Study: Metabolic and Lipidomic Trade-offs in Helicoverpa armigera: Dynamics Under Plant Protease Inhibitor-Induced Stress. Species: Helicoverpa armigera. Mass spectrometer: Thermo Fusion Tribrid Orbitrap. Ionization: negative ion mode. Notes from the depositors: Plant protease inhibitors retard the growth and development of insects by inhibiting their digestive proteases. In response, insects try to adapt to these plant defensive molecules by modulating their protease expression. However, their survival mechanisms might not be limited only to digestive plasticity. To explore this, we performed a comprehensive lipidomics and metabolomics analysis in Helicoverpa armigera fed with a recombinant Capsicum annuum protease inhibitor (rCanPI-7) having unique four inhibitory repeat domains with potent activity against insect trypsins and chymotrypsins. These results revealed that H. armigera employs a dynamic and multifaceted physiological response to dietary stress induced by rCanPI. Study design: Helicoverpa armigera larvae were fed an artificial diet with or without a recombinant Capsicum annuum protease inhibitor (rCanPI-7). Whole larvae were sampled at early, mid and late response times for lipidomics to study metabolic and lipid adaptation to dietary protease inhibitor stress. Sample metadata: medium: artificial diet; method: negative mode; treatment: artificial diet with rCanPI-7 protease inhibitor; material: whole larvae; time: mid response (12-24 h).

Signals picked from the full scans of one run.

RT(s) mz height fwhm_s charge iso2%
296 356.2056 1.0e4 25 - -
298 783.3348 5.8e4 18 1 11
298 623.4541 3.6e4 45 - -
298 719.5226 3.4e4 30 1 -
298 856.5356 2.9e4 26 1 -
298 927.6579 1.7e4 13 1 -
298 603.4273 1.4e4 140 - -
298 701.4637 1.2e4 13 - -
298 626.3451 1.1e4 22 - -
298 384.8625 1.1e4 104 - -
298 701.3917 1.0e4 16 - -
299 339.2154 7.9e4 22 1 -
299 671.2685 7.3e4 13 1 31
299 740.4391 4.7e4 16 1 -
299 543.1782 2.0e4 24 - -
299 723.4097 1.9e4 16 - -
299 949.6057 1.8e4 11 1 -
299 299.2230 1.5e4 15 - -
299 673.3206 1.2e4 18 1 -
299 725.4394 1.1e4 15 - -
299 813.4113 9.3e3 16 - -
301 653.4279 7.8e4 14 1 -
301 698.2874 7.7e4 13 1 -
301 439.2835 7.5e4 11 1 31
301 559.3430 5.0e4 13 1 -
301 328.1351 4.4e4 20 1 -
301 763.2041 3.3e4 11 1 -
301 549.3140 2.1e4 14 - -
301 775.3060 2.0e4 11 - -
301 643.3990 1.9e4 13 1 -
301 608.3398 1.7e4 16 - -
301 325.1327 1.7e4 16 - -
301 793.2802 1.5e4 13 - -
301 963.4263 1.5e4 9 1 -
301 479.3105 1.4e4 11 - -
301 300.9022 1.2e4 99 - -
301 461.3126 1.2e4 14 - -
301 414.1355 1.1e4 14 - -
301 346.1010 1.1e4 16 - -
301 779.4512 1.1e4 11 - -
301 482.9575 9.9e3 31 - -
301 788.5102 9.1e3 37 - -
301 541.2053 9.0e3 14 - -
301 429.1509 8.9e3 13 - -
303 372.1247 8.6e4 20 1 -
303 361.1635 4.2e4 18 - -
303 283.2644 3.5e4 18 1 -
303 538.3337 3.2e4 11 1 -
303 353.1302 2.2e4 16 - -
303 509.3310 1.4e4 11 - -
303 466.3026 1.3e4 13 - -
303 227.2018 1.3e4 18 - -
303 484.9547 1.2e4 32 - -
303 563.2899 1.2e4 14 - -
303 604.3447 9.2e3 14 - -
303 329.2699 9.2e3 13 - -
305 446.2893 1.9e4 11 - -
305 624.4572 1.9e4 36 - -
305 481.3000 1.8e4 9 - -
305 328.1267 1.7e4 16 - -
305 676.3274 1.3e4 14 - -
305 466.8742 1.1e4 23 - -
305 372.9015 1.1e4 94 - -
305 438.8743 9.9e3 108 - -
305 433.3327 9.5e3 34 - -
305 744.3148 9.2e3 14 - -
307 594.3783 6.1e4 16 1 -
307 436.8772 2.8e4 106 - -
307 343.1219 2.1e4 18 - -
308 360.2677 4.4e4 18 1 31
308 498.9159 1.6e4 216 3 -
308 296.8904 1.0e4 97 - -
308 380.8725 9.0e3 104 - -
310 370.2964 5.9e4 13 1 -
310 434.8624 1.1e4 74 - -
310 506.8615 1.1e4 87 - -
312 616.2850 5.8e4 14 1 -
312 637.4329 2.1e4 53 1 -
312 366.3016 1.3e4 9 - -
312 762.2966 1.1e4 18 - -
312 349.2419 1.0e4 18 - -
314 548.2975 8.1e4 16 1 -
314 684.2726 3.9e4 16 1 -
314 356.1298 3.2e4 25 - -
314 752.2602 2.7e4 18 1 -
314 820.2478 2.2e4 16 - -
314 737.3585 1.5e4 9 1 -
314 888.2350 1.5e4 16 - -
314 448.8599 1.1e4 99 - -
314 814.2309 9.1e3 12 - -
315 704.3375 6.8e4 16 1 -
315 691.3686 5.5e4 12 1 -
315 772.3252 4.6e4 16 1 -
315 640.3711 3.9e4 11 1 -
315 840.3124 3.7e4 12 1 -
315 908.3001 2.9e4 12 1 -
315 352.2859 2.7e4 18 1 -
315 976.2874 1.8e4 18 - -
315 1024.2100 1.2e4 12 - -
315 626.3212 1.1e4 12 - -
315 830.2843 1.1e4 14 - -
315 694.3089 1.1e4 16 - -
315 674.2440 9.4e3 16 - -
317 494.2891 1.6e4 11 - -
317 956.2223 1.1e4 16 - -
317 1044.2757 9.7e3 21 - -
319 474.1927 2.0e4 14 - -
319 759.3558 1.4e4 20 1 -
319 428.1874 1.2e4 11 - -
321 365.2312 2.8e4 23 1 -
321 624.3698 2.2e4 14 - -
321 277.1226 2.1e4 12 - -
321 598.3328 1.9e4 14 - -
321 629.3849 1.8e4 16 - -
323 653.3461 2.8e4 16 - -
323 412.1924 1.6e4 36 - -
323 697.3418 1.3e4 11 - -
323 679.3674 1.0e4 12 - -
323 433.2186 9.8e3 27 - -
324 667.2655 6.4e4 14 1 -
324 508.3412 2.5e4 23 1 -
324 634.8911 1.1e4 101 - -
324 415.3221 9.3e3 18 - -
326 506.3255 5.0e4 20 1 -
326 537.9009 1.8e4 80 - -
326 500.8531 1.7e4 77 - -
326 398.8868 1.2e4 189 - -
326 435.8942 9.1e3 41 - -
328 523.2739 4.7e4 14 1 -
328 504.8648 2.9e4 103 - -
328 398.1404 1.6e4 12 - -
328 566.9034 1.6e4 179 - -
328 636.8286 1.4e4 61 - -
328 502.8500 1.2e4 54 - -
328 382.1455 9.6e3 11 - -
330 510.8817 8.6e4 87 1 35
330 409.2962 5.4e4 16 1 -
330 580.8660 2.4e4 80 - -
330 568.8409 1.9e4 46 - -
330 432.8654 1.6e4 45 - -
330 570.8373 1.2e4 56 - -
330 689.3553 9.5e3 11 - -
330 390.8808 9.2e3 104 - -
330 579.8729 9.2e3 84 - -
331 353.1428 3.1e4 21 - -
331 572.8523 3.0e4 101 - -
331 496.9494 9.8e3 74 - -
333 714.8446 4.0e4 56 1 30
333 740.8473 2.0e4 45 - -
333 708.8277 1.8e4 94 - -
333 531.2768 1.3e4 14 - -
333 624.8694 1.1e4 37 - -
333 673.8763 9.1e3 39 - -
333 480.8012 9.0e3 123 - -
335 646.8571 5.1e4 86 1 -
335 598.8546 2.7e4 173 - -
335 667.5332 1.7e4 21 - -
335 445.1901 1.7e4 16 - -
335 583.4952 1.4e4 7 - -
335 605.8884 1.3e4 96 - -
335 704.8159 1.3e4 56 - -
335 253.1447 1.3e4 272 - -
335 662.8296 1.1e4 87 - -
335 360.9743 1.1e4 92 - -
335 678.1552 9.9e3 12 - -
337 578.8694 7.4e4 87 - -
337 429.1953 6.2e4 18 1 -
337 718.8564 5.9e4 43 1 -
337 260.8738 3.6e4 214 - -
337 253.2174 3.3e4 16 1 -
337 782.8321 2.8e4 36 - -
337 734.8300 1.8e4 32 - -
337 808.8347 1.6e4 23 - -
337 265.9508 1.0e4 82 - -
337 758.7683 1.0e4 52 - -
339 650.8688 7.8e4 97 1 -
339 792.8608 4.7e4 25 1 -
339 512.3597 3.6e4 16 - -
339 786.8439 3.2e4 34 1 -
339 672.8597 3.1e4 172 - -
339 854.8310 1.7e4 23 - -
339 393.8940 1.6e4 186 - -
339 600.8538 1.5e4 91 - -
339 802.8174 1.3e4 25 - -
339 928.8355 1.2e4 18 - -
339 496.3190 1.1e4 23 - -
340 724.8733 7.8e4 34 1 -
340 568.1958 1.7e4 14 - -
340 515.8971 1.6e4 124 - -
340 668.8416 1.1e4 28 - -
340 353.3064 1.0e4 39 - -
340 490.1796 9.9e3 16 - -
342 500.2084 3.7e4 20 1 -
342 587.3000 2.8e4 20 1 23
342 460.3051 2.8e4 18 - -
342 860.8483 2.3e4 30 - -
342 850.8195 1.6e4 32 - -
342 665.3176 1.4e4 12 - -
342 780.8271 1.0e4 39 - -
344 649.3343 7.8e4 14 1 -
